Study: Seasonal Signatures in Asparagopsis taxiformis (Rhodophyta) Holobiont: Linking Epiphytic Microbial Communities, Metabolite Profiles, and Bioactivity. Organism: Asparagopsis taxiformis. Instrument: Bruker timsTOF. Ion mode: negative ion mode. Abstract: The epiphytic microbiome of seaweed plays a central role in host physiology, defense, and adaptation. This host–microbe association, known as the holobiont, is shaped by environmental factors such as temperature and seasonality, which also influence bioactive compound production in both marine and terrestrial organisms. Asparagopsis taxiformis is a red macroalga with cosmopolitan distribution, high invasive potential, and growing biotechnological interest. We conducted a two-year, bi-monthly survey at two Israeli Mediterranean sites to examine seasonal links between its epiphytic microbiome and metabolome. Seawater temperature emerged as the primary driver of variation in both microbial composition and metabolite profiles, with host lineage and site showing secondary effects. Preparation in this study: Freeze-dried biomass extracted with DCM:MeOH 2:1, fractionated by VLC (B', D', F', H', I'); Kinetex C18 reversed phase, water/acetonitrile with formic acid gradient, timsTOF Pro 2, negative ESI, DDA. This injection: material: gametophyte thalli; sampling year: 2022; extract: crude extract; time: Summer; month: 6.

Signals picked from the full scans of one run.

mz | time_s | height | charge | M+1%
367.213 | 458 | 4.7e3 | - | -
221.155 | 458 | 4.3e3 | - | -
679.392 | 460 | 8.4e3 | 1 | 36
739.413 | 460 | 5.1e3 | - | -
701.374 | 460 | 3.7e3 | - | -
383.208 | 461 | 3.0e3 | - | -
323.187 | 463 | 6.8e4 | 1 | 19
291.161 | 463 | 1.8e4 | 1 | 19
131.035 | 463 | 7.3e3 | - | -
400.869 | 463 | 5.9e3 | - | -
247.171 | 463 | 5.4e3 | - | -
321.210 | 463 | 4.6e3 | - | -
299.202 | 467 | 1.5e5 | 1 | 22
263.166 | 469 | 2.7e3 | - | -
233.155 | 473 | 2.1e5 | 1 | 16
239.202 | 474 | 8.1e3 | - | -
247.171 | 474 | 4.2e3 | - | -
246.899 | 476 | 2.5e3 | - | -
255.233 | 481 | 4.3e4 | 1 | 16
291.161 | 481 | 1.5e4 | - | -
227.202 | 482 | 7.7e4 | 1 | 15
595.308 | 486 | 5.9e3 | - | -
491.323 | 488 | 2.0e5 | 1 | 25
551.344 | 488 | 1.3e5 | 1 | 29
513.305 | 488 | 4.3e4 | 1 | 29
527.300 | 488 | 3.8e4 | 1 | 28
537.329 | 488 | 3.4e4 | 1 | 31
281.132 | 488 | 3.1e4 | - | -
250.145 | 488 | 1.8e4 | - | -
535.287 | 488 | 1.5e4 | 1 | 29
283.129 | 488 | 1.0e4 | - | -
573.326 | 488 | 8.6e3 | 1 | 32
619.269 | 488 | 6.5e3 | - | -
253.093 | 488 | 5.4e3 | - | -
549.282 | 488 | 5.1e3 | - | -
553.297 | 488 | 4.2e3 | - | -
571.261 | 488 | 3.8e3 | - | -
575.279 | 488 | 3.6e3 | - | -
573.249 | 488 | 3.4e3 | - | -
641.251 | 488 | 3.2e3 | - | -
